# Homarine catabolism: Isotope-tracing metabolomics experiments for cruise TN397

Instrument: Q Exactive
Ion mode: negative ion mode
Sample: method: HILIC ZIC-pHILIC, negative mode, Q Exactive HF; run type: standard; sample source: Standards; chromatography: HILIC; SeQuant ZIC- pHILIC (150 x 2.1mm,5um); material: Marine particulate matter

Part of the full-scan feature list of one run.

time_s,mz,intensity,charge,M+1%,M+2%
5,61.9872,4.3e7,-,-,-
5,86.0236,3.3e6,-,-,-
5,72.9920,3.2e6,-,-,-
5,94.9795,3.1e6,-,-,-
5,98.0237,2.9e6,-,-,-
5,85.9986,2.0e6,-,-,-
5,99.0189,1.9e6,-,-,-
5,87.0077,1.8e6,-,-,-
5,100.0030,1.3e6,-,-,-
5,84.0080,1.2e6,-,-,-
5,87.0189,1.1e6,-,-,-
5,137.0348,1.0e6,-,-,-
5,138.0301,6.4e5,-,-,-
5,112.9983,6.1e5,-,-,-
5,110.0238,5.5e5,-,-,-
5,108.9887,5.4e5,-,-,-
5,109.9987,5.3e5,-,-,-
6,83.0240,9.0e6,-,-,-
6,68.0130,6.7e6,-,-,-
6,65.0133,5.9e6,1,4,-
6,73.0158,3.4e6,-,-,-
6,80.9641,2.8e6,-,-,-
6,122.0350,2.5e6,-,-,-
6,116.9276,2.5e6,-,-,-
6,107.0353,2.2e6,-,-,-
6,136.0508,1.9e6,-,-,-
6,95.0240,1.8e6,-,-,-
6,69.0083,1.8e6,-,-,-
6,74.0236,1.7e6,-,-,-
6,75.0076,1.5e6,-,-,-
6,82.0287,1.5e6,-,-,-
6,97.0397,1.3e6,-,-,-
6,96.0080,1.3e6,-,-,-
6,113.0346,1.0e6,-,-,-
6,112.9846,9.1e5,-,-,-
6,96.9590,8.7e5,-,-,-
6,124.0507,8.4e5,-,-,-
6,145.0512,8.2e5,-,-,-
6,131.0355,6.9e5,-,-,-
6,111.0554,6.1e5,-,-,-
6,140.0457,6.0e5,-,-,-
6,118.0401,5.8e5,-,-,-
6,94.0287,5.7e5,-,-,-
12,82.0399,7.4e5,-,-,-
26,106.0400,8.7e6,1,5,-
26,107.0353,1.3e6,-,-,-
26,82.0400,1.1e6,-,-,-
37,132.0558,1.1e6,-,-,-
43,107.0434,7.1e5,-,-,-
44,109.0397,1.7e6,-,-,-
44,105.0448,5.7e5,-,-,-
56,135.9442,6.2e5,-,-,-
61,82.0399,1.4e6,1,3,-
62,61.9871,6.8e6,-,-,-
77,61.0006,6.2e5,-,-,-
77,298.9433,9.2e5,-,-,-
80,93.0335,5.8e5,-,-,-
83,149.0270,2.2e6,1,7,-
84,144.9639,5.5e5,-,-,-
86,61.9871,5.2e6,-,-,-
87,82.0399,1.0e6,-,-,-
89,107.0434,8.0e5,-,-,-
92,109.0397,1.9e6,-,-,-
92,81.0447,8.8e5,-,-,-
92,122.0350,5.4e5,-,-,-
93,80.9641,9.5e5,-,-,-
94,61.9871,5.5e6,-,-,-
94,261.1347,8.8e5,1,15,-
94,157.1227,6.6e5,1,11,-
97,165.0402,5.8e5,-,-,-
99,247.1189,2.3e6,1,13,-
99,161.0812,5.5e5,-,-,-
100,258.1502,1.9e6,1,17,-
100,231.0874,8.8e5,1,12,-
102,281.0526,9.4e6,1,11,8
102,149.0270,2.8e6,1,7,4
106,132.0558,1.4e6,-,-,-
106,82.0399,2.0e6,1,3,-
106,109.0397,1.9e6,-,-,-
106,65.0133,1.7e6,-,-,-
106,92.0243,1.3e6,-,-,-
106,123.0554,5.6e5,-,-,-
107,107.0492,4.4e6,1,7,-
109,233.1030,1.2e6,1,13,-
109,81.0447,8.8e5,-,-,-
110,121.0510,7.4e5,-,-,-
112,215.0923,7.0e5,1,12,-
113,80.9641,1.1e6,-,-,-
113,217.0716,6.0e5,-,-,-
114,61.9871,5.2e6,-,-,-
114,112.9846,8.3e5,-,-,-
114,99.0077,5.2e5,-,-,-
115,163.0758,1.2e6,1,11,-
115,80.9641,1.0e6,-,-,-
117,171.0480,2.8e6,1,9,-
117,205.0360,1.8e6,1,8,7
118,101.0234,2.8e6,1,5,-
119,107.0353,4.0e6,-,-,-
119,175.0970,3.9e6,1,9,-
119,132.0558,1.8e6,1,8,5
